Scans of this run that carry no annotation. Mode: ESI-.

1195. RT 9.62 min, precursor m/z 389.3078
{329.289, 100}

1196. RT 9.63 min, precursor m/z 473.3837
{219.087, 14};{473.386, 100}

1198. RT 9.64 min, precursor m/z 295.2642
{295.264, 100}

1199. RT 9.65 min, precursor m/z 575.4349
{126.903, 13};{241.216, 56};{333.212, 74};{575.435, 100}

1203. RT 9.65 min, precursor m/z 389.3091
{329.290, 100}

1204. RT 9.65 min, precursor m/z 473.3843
{473.285, 33};{473.383, 100}

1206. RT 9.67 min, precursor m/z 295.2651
{295.265, 100}

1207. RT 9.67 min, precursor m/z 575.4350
{126.906, 50};{239.200, 21};{241.218, 71};{333.212, 100};{575.432, 82}

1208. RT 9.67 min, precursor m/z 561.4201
{126.906, 31};{227.201, 75};{241.213, 15};{333.213, 28};{501.413, 15};{561.419, 100}

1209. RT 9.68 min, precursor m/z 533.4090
{126.904, 16};{367.366, 4};{473.384, 100};{473.443, 4};{474.385, 41};{475.383, 10}

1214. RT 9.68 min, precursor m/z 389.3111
{329.291, 100}

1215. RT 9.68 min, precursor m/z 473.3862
{473.289, 9};{473.386, 100}

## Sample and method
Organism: Asparagopsis taxiformis
Acquired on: Bruker timsTOF
Study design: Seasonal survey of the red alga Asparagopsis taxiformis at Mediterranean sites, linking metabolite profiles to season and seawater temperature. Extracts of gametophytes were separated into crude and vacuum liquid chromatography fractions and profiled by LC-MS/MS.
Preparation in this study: Freeze-dried biomass extracted with DCM:MeOH 2:1, fractionated by VLC (B', D', F', H', I'); Kinetex C18 reversed phase, water/acetonitrile with formic acid gradient, timsTOF Pro 2, negative ESI, DDA.
Time: Summer
Extract: crude extract
Sampling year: 2022
Material: gametophyte thalli
Dataset: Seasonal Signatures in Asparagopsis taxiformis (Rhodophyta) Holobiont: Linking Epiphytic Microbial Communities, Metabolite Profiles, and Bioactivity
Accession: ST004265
